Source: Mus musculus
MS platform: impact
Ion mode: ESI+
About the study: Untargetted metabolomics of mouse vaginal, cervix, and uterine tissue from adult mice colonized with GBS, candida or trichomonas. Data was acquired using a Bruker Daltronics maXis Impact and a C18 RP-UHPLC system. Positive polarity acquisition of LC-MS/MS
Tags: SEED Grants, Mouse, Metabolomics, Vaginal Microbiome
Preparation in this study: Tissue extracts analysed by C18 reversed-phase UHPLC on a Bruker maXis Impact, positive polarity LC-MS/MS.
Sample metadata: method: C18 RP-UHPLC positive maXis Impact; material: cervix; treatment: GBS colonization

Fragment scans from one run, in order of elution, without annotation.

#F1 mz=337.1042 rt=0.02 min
337.1018 26
326.9214 7
317.9326 11
314.9238 12
313.9304 11
312.9284 64
308.9068 24
296.9145 8
295.9179 19
294.9191 100
290.8951 16
276.9074 29
272.8864 13
258.9062 7

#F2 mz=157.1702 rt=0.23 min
152.9531 13
142.9844 72
140.1434 8
134.9422 10
133.9801 100
124.9738 11
115.9684 7
106.9908 6
103.9970 16
97.0087 11
96.9943 9
84.0821 7
78.9992 6
72.9877 9

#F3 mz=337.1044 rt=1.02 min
337.1076 35
331.2177 12
314.9266 13
313.2062 9
312.9286 99
308.9066 24
299.9024 11
296.9188 15
295.9178 14
294.9184 100
290.8986 14
278.9048 9
276.9102 18
269.9184 11

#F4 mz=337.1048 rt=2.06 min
337.1053 35
331.2145 11
313.9305 10
312.9308 52
308.9061 45
306.9014 10
299.9037 12
296.9160 15
295.9175 15
294.9180 100
290.8962 26
276.9108 39
269.9197 18
258.8992 10

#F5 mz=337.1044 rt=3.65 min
337.1060 23
331.2119 9
313.9263 8
312.9269 58
308.9072 21
299.9066 14
297.9105 9
296.9168 17
295.9210 16
294.9187 100
290.9009 16
277.9049 10
276.9067 29
202.1084 9

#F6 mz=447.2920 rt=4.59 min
447.2926 100
445.2702 5
429.8493 6
428.8516 14
414.8669 9
386.8889 6
368.8779 10
360.8734 6
329.8945 8
262.9167 17
202.1069 11
123.1186 6

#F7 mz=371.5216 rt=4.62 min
354.8834 100
351.1796 58
331.9520 59
329.8846 41
313.9403 47
297.9864 62
297.9010 40
288.9858 49
287.1180 68
269.1069 48
247.0835 56
229.0791 50
202.1086 74
58.9643 42

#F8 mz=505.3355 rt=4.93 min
505.3335 100
503.4624 12
502.4682 5
462.8475 4
446.8593 4
390.3422 7
329.8833 5
140.1442 4

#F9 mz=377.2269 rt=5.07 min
377.2221 100
374.8958 5
356.8861 6
354.8864 10
329.8865 7
308.9061 20
299.9060 7
290.8929 5

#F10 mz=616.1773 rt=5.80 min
616.1776 100
614.1838 8
559.1684 2
558.1683 11
558.0176 1
557.1636 32
556.1702 1
555.1688 3
540.0011 1
498.1528 1
477.9889 1

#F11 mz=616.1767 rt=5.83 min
616.1780 100
614.1814 8
559.1711 2
558.1664 12
557.1649 34
556.1691 1
555.1687 2
543.1469 1
540.0093 1
498.1527 1

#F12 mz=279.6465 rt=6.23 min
228.9798 22
216.9773 24
198.9679 24
190.9619 23
184.0732 100
180.9568 23
172.9523 29
154.9422 27
149.0128 14
136.9318 30
131.0015 21
124.9998 28
112.9908 18
104.1072 40

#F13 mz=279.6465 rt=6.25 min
228.9773 19
216.9779 27
198.9670 23
190.9627 21
184.0728 100
180.9569 21
172.9513 29
154.9413 35
149.0129 16
136.9314 36
131.0026 19
125.0002 22
112.9901 17
104.1078 41

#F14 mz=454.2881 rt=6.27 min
454.2846 5
374.3264 3
314.2771 10
313.2745 42
311.2585 11
282.2762 3
280.2625 2
257.2458 6
256.2358 24
255.2319 100
255.1919 3
184.0741 3
83.0859 2

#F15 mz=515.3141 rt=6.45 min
515.3162 9
485.7777 5
479.3326 4
478.3296 14
478.2597 4
460.2530 14
459.2482 100
314.2771 4
313.2733 27
240.0986 4
184.0726 7
146.9816 18
104.1072 55
86.0971 7

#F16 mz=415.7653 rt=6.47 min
353.2000 17
335.1890 26
331.2161 23
277.1542 28
240.0997 16
228.9779 17
216.9777 17
198.9685 13
184.0731 100
167.0438 25
149.0127 13
131.0018 17
112.9914 14
104.1075 45

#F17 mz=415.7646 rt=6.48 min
353.1970 13
335.1896 27
331.2165 23
277.1551 17
240.0982 13
228.9786 15
216.9779 12
210.9662 11
184.0733 100
180.9562 13
167.0436 15
131.0018 12
112.9912 18
104.1065 41

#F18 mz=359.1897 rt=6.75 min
359.1894 97
342.1811 18
341.1782 100
331.2173 7
290.8936 9
254.0844 7
247.0632 11
236.0719 5
229.0377 8
211.0294 12
202.0503 6
201.0415 6
184.0748 6
136.9305 8

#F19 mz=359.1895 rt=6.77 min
359.1887 100
343.1898 5
342.1828 13
341.1789 83
265.0774 5
254.0802 7
247.0648 10
236.0750 4
211.0267 5
203.0587 5
201.0430 9
123.0126 5
115.9787 5
97.9681 8

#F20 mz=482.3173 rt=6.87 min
482.3138 4
342.3078 4
341.3047 16
285.2726 2
284.2666 21
283.2633 100
244.0846 3

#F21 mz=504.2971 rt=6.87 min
504.2963 23
380.3141 5
341.3048 5
285.2708 2
284.2661 19
283.2630 100
142.0838 2
102.0921 10

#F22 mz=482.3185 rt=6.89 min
482.3155 4
342.3091 3
341.3054 18
285.2720 3
284.2672 20
283.2632 100
244.0860 2

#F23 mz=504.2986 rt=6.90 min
504.2972 24
380.3147 7
341.3067 3
284.2664 21
283.2633 100
102.0915 10

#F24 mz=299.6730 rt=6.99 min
246.9901 23
240.0997 10
230.9916 8
228.9778 64
210.9674 36
192.9589 16
190.9620 79
184.0725 23
183.1376 9
172.9520 94
154.9419 100
136.9315 85
124.9999 9
118.9217 10

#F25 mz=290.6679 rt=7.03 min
228.9788 22
216.9788 22
210.9675 21
198.9677 23
190.9623 30
184.0730 100
180.9577 22
172.9514 17
154.9412 35
136.9315 31
124.9979 26
112.9899 25
104.1083 46
86.0981 20

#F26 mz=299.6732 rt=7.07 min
228.9789 47
216.9780 26
210.9675 31
198.9675 20
192.9556 16
190.9630 49
184.0732 100
172.9516 59
154.9414 68
149.0122 18
136.9308 57
131.0015 27
112.9911 25
104.1063 41

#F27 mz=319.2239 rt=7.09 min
228.9789 39
216.9782 26
210.9659 20
198.9730 16
184.0727 100
180.9616 12
172.9526 29
162.9494 13
154.9409 23
149.0124 23
136.9305 17
131.0000 18
112.9910 19
104.1072 56

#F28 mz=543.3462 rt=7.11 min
543.3466 6
513.8092 3
507.3658 4
506.3608 9
488.2833 16
487.2795 100
477.2294 6
342.3091 4
341.3050 27
184.0742 9
146.9822 19
105.1106 4
104.1076 55
86.0975 8

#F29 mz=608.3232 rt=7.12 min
608.3234 32
606.4241 44
605.4230 100
562.3220 20
510.7654 7
507.2950 7
506.2903 23
503.2546 6
495.2425 13
477.2336 14
465.2273 9
198.9666 8
184.0729 59
104.1075 64

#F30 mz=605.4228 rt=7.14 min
605.4240 100
562.3179 3
534.2544 2
506.2882 3
503.2488 2
495.2415 3
477.2328 4
473.3076 2
465.2303 2
343.3142 1
342.3083 8
341.3031 3
184.0734 23
104.1067 8

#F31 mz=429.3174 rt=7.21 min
429.3187 100
405.2361 5
388.2271 4
387.2214 20
369.2088 14
335.1872 2
303.1804 2
292.9041 3
190.9613 3
184.0717 5
163.0151 3
154.9417 3
136.9328 3
124.9986 2

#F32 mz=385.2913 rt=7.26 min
385.2929 100
369.2172 3
337.2045 4
331.2208 8
329.8818 3
284.2690 4
283.2631 15
250.9326 3
190.9638 3
184.0714 6
172.9529 4
163.0160 4
154.9418 3
86.0949 4

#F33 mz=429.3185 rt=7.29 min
429.3177 100
368.8750 6
338.2065 4
184.0730 16
163.0155 9

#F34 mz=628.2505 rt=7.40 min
628.2532 16
625.0410 10
533.3311 7
532.3294 22
522.2767 15
505.2690 10
504.2662 55
489.3555 6
440.3493 7
359.2476 10
341.2405 9
312.2971 21
311.2938 100
184.0743 31

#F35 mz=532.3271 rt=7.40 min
532.3300 36
478.3287 4
467.2037 6
462.2749 4
461.2627 7
408.3419 7
341.3058 8
331.2162 6
312.2954 20
311.2936 100
246.9837 5
228.9667 5
184.0750 9
102.0917 10

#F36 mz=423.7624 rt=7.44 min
419.2556 40
387.2041 98
369.1956 97
351.1829 100
343.1960 53
337.2061 45
287.1154 39
269.1085 31
247.0849 79
229.0739 45
184.0736 40
163.0158 59
125.0000 47
86.0970 55

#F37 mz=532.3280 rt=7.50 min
532.3279 32
408.3443 6
313.3006 2
312.2982 22
311.2941 100
102.0912 9

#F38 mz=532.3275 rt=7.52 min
532.3267 30
409.3469 2
408.3464 7
312.2969 24
311.2942 100
102.0917 9

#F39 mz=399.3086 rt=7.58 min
399.3079 100
357.2301 1
355.2118 2
339.2217 5
338.2120 2
337.2055 7
331.2164 3
329.2001 2
319.1909 1
311.2945 4
184.0734 2
172.9522 2
163.0170 3
125.0000 2

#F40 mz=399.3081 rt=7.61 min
399.3077 100
357.2283 4
339.2189 8
338.2088 4
337.2043 14
331.2075 5
329.1972 3
313.2033 5
311.2920 3
184.0734 3
180.9560 3
163.0156 6
125.0013 4
86.0963 4

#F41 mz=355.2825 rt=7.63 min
355.2819 100
338.3753 6
335.1910 10
321.1999 6
317.1841 6
304.1863 8
303.1832 48
297.2833 8
290.8984 6
285.1751 15
267.1625 6
264.2720 8
229.0752 5
184.0724 17

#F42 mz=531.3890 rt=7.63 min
531.3876 100
495.2388 1
478.3232 1
461.2694 3
408.3520 2
341.2998 1
312.2995 5
311.2946 24
206.0680 1
184.0732 3
102.0925 3

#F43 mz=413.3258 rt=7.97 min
413.3227 100
371.7648 4
371.2646 11
362.7599 3
337.2045 23
331.2160 5
312.3008 5
311.2964 22
264.2684 6
216.9790 6
198.9684 6
190.9627 4
184.0727 5
163.0153 8

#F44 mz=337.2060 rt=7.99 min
337.2032 100
320.1971 5
319.1954 9
257.1006 3
189.0047 3

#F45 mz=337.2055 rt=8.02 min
337.2049 100
319.1953 17
174.9873 4
165.0048 5
140.9812 9
131.0004 7

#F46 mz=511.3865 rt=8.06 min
380.7688 18
380.2704 34
372.2683 17
371.7661 55
371.2645 100
362.7591 31
362.2612 59
264.2681 30
258.0387 11
216.9795 10
198.9679 12
184.0730 16
180.9600 12
104.1072 10

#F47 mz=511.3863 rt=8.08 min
380.7714 12
380.2712 28
372.2686 9
371.7672 37
371.2669 100
362.7628 28
362.2606 45
264.2690 25
258.0431 14
216.9780 11
198.9686 9
184.0703 9
180.9579 10
104.1079 8

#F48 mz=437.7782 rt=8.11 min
387.2028 73
373.1763 35
370.2007 35
369.1944 84
367.1929 55
351.1822 65
287.1141 42
247.0875 100
229.0698 52
184.0733 75
181.0272 33
163.0170 81
125.0009 37
86.0972 60

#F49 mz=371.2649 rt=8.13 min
371.2663 11
369.2974 11
362.2615 11
312.2976 21
311.2942 100
264.2668 21
258.0390 7
240.0337 4
216.9770 18
198.9658 14
180.9566 13
162.9447 6
154.9413 4
86.0966 4

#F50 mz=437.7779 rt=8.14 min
387.2088 87
369.1963 92
367.1960 98
351.1815 79
337.2071 34
247.0841 39
242.2907 50
231.0550 39
213.0415 36
198.9689 27
184.0719 100
163.0150 96
125.0001 54
86.0981 43

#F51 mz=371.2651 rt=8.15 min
371.2643 7
369.2943 4
362.2593 8
312.2991 26
311.2948 100
276.0534 4
264.2679 13
258.0375 6
240.0322 4
216.9774 18
198.9674 15
184.0724 6
180.9589 11
154.9441 4

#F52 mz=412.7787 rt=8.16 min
371.7670 22
371.2665 33
362.2592 25
355.2156 19
338.2096 18
337.2038 100
319.1959 24
311.2961 17
264.2698 28
216.9786 18
198.9668 19
184.0742 21
163.0173 15
162.9473 22

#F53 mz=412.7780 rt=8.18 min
371.7659 20
371.2654 37
362.2585 20
355.2126 17
338.2072 21
337.2043 100
319.1936 18
264.2682 23
258.0397 13
216.9762 17
198.9671 27
184.0730 27
180.9566 17
163.0142 22

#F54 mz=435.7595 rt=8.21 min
375.1826 31
369.1980 22
367.1898 44
357.1717 24
337.2088 22
269.0669 27
259.0854 21
231.0510 38
185.0831 22
184.0739 100
163.0125 49
136.9290 22
124.9992 46
86.0976 50

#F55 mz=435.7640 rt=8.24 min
419.2523 37
375.1787 26
368.1973 27
367.1944 90
357.1774 27
337.2029 27
300.8826 25
269.0684 23
184.0749 86
181.0241 37
163.0170 100
124.9994 27
95.0883 24
86.0968 47

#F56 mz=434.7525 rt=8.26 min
419.2609 36
368.1978 40
367.1958 67
363.2214 52
345.2084 53
337.2048 34
253.0790 37
243.0550 35
198.9676 36
184.0738 88
181.0255 53
163.0162 100
124.9987 93
86.0958 59

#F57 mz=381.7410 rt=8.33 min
349.2233 9
343.1974 8
332.2219 17
331.2153 100
331.1570 6
314.2097 5
313.2061 46
295.1906 6

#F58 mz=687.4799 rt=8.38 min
687.4805 100
685.9625 8
685.4644 66
684.4547 2
391.2449 5
375.2505 1
373.2328 3
335.2205 7
319.2266 2
317.2055 3
280.1935 2
184.0727 13

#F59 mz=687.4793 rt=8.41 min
687.4788 82
685.9661 24
685.4642 100
684.4488 2
391.2481 4
335.2158 7
317.2037 4
184.0743 12

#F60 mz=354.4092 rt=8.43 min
354.4106 100
265.2741 7
264.2669 27
184.0732 51
125.0021 6

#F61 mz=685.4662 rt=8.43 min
685.4652 100
683.4504 5
683.3621 2
682.4315 2
506.3542 2
478.3290 2
392.2538 1
391.2437 3
389.2286 2
373.2332 2
335.2174 4
318.2133 1
317.2066 6
184.0742 3

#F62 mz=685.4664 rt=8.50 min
685.4657 100
683.4474 2
682.4385 2
409.2559 1
403.7739 1
391.2406 3
389.2373 1
375.2468 1
373.2361 3
353.2289 1
335.2201 3
333.2055 2
317.2083 5
184.0750 3

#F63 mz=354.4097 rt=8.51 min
354.4107 100
265.2704 6
264.2710 19
240.9198 6
222.9094 6
184.0721 21
124.9987 5

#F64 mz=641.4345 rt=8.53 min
641.4337 100
639.3920 10
621.0871 2
371.2632 1
339.2170 2
311.2984 1
283.2625 4
255.2295 2

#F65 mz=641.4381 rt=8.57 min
641.4336 100
639.3984 7
638.3918 1
430.8417 2
311.3012 1
283.2622 3
255.2274 2
184.0733 2

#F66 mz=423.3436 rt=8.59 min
423.3439 100
421.2315 6
371.2245 12
368.1940 14
367.1958 32
345.2126 6
343.1996 6
331.2209 8
240.9226 8
222.9138 7
184.0714 9
163.0156 11
146.9825 6
124.9999 9

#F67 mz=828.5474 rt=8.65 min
828.5471 24
773.5044 2
770.4827 6
769.4784 11
649.5205 4
646.4895 7
645.4858 14
623.5097 4
424.3495 4
423.3492 4
185.0768 5
184.0730 100
146.9814 11
86.0966 4

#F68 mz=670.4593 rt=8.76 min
670.4554 100
184.0723 2
157.0967 1

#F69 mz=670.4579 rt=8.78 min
670.4581 100
667.4342 2
311.2963 2
311.2536 2
184.0724 4

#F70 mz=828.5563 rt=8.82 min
828.5518 31
773.5114 10
770.4803 14
769.4807 22
650.5204 5
649.5150 11
647.4988 4
646.4927 15
645.4857 29
623.5041 6
185.0749 5
184.0734 100
146.9821 33
86.0970 5

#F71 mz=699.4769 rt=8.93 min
699.4783 86
697.4594 3
697.4197 2
339.2924 2
337.2762 5
311.2944 5
311.2621 3
226.9516 3
185.0756 2
184.0727 100
158.9637 3
125.0003 2

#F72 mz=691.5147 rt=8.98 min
691.5142 100
689.4981 32
689.1160 1
688.7847 2
688.4861 14
687.4852 3
621.4177 2
447.2840 2
409.2483 2
389.2432 1
353.2294 5
339.2867 2
184.0732 6
117.0900 3

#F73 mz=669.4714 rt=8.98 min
669.4694 100
667.4551 14
666.4970 10
645.1046 5
644.7496 3
329.2421 3
317.2083 9
311.2931 3
283.2658 4
184.0674 3

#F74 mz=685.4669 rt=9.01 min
685.4662 100
683.7803 4
683.4459 23
682.4651 2
682.4214 2
505.3373 2
389.2260 2
375.2451 3
349.1984 3
339.2850 2
333.2033 4
320.2262 2
184.0692 2
117.0926 2

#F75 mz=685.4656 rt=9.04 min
685.4636 100
683.7735 8
683.4443 25
389.2321 5
333.2096 4
184.0769 4

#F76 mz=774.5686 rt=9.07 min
773.0289 12
772.5297 17
771.4940 4
757.5529 4
756.5580 6
185.0768 5
184.0731 100
146.9812 2
124.9991 2

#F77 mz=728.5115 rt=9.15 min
728.5019 63
670.4517 4
669.4484 8
586.5375 4
585.5256 4
546.4589 4
545.4517 10
542.4894 4
523.4724 7
339.2873 7
337.2755 5
185.0775 4
184.0733 100
146.9820 17

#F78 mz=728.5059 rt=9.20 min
728.5017 60
670.4558 4
669.4464 7
666.4857 2
585.5228 4
546.4575 2
545.4507 7
524.4787 3
523.4724 6
339.2882 6
337.2717 4
184.0732 100
146.9817 16
86.0973 4

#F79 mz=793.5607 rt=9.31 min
791.5663 8
782.5653 12
736.4622 8
735.4580 20
653.5472 7
652.5425 8
651.5364 21
612.4660 6
611.4662 14
605.5508 6
599.5049 8
185.0763 8
184.0732 100
146.9817 27

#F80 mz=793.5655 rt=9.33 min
791.1827 6
782.5693 10
745.4808 6
735.4611 20
653.5499 6
652.5388 6
651.5356 13
621.4861 7
612.4731 7
611.4640 16
605.5557 8
599.5038 7
184.0731 100
146.9817 23

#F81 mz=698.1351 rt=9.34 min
698.1264 33
695.5331 3
337.2736 19
311.2919 4
226.9517 5
184.0730 100
158.9644 4
125.0002 3

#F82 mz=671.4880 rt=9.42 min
671.4874 100
669.7740 5
669.4498 35
669.3646 4
669.1114 41
668.7768 34
668.4479 2
391.2548 3
375.2594 2
337.2723 2
335.2176 6
311.2943 3
311.2612 2
283.2628 3

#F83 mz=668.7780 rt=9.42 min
668.7761 100
391.2455 8
389.2230 5
373.2399 5
335.2194 14
311.2936 11

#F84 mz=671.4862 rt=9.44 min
671.4861 100
669.7755 8
669.4562 24
669.1138 31
668.7780 28
668.7212 4
668.4536 5
391.2440 3
337.2740 2
335.2223 11
311.3031 2
184.0727 4

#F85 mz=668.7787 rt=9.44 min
668.7745 100
665.4862 9
391.2457 7
337.2212 6
335.2170 24
333.1992 8
311.2914 7
283.2614 8

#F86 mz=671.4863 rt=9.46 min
671.4876 100
669.7878 4
669.6234 2
669.4580 19
669.1101 22
668.7770 20
668.5364 2
668.4562 3
391.2440 3
336.2262 2
335.2220 7
311.2891 2
283.2643 2
184.0719 1

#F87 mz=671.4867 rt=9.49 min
671.4874 100
669.7703 2
669.4558 13
669.1113 10
668.7795 7
557.3768 1
392.2482 2
391.2426 4
337.2709 1
336.2278 2
335.2187 7
311.2935 1
283.2658 2
184.0721 1

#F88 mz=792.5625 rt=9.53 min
790.5432 25
782.5668 15
780.5597 14
747.4926 15
745.4811 10
653.5440 13
650.5176 11
649.5127 29
605.5499 14
597.4886 11
341.3064 8
184.0735 100
164.0080 25
146.9816 44

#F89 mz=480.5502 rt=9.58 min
480.5495 100
464.5194 5

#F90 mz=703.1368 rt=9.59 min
703.1319 31
701.4719 9
700.5931 3
700.4543 3
424.2598 3
226.9509 12
185.0771 5
184.0733 100
158.9642 4

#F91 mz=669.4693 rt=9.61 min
669.4714 100
667.4503 2
644.1002 2
389.2333 5
337.2764 3
335.2210 7
334.2015 2
333.2034 8
311.2982 5
283.2622 3
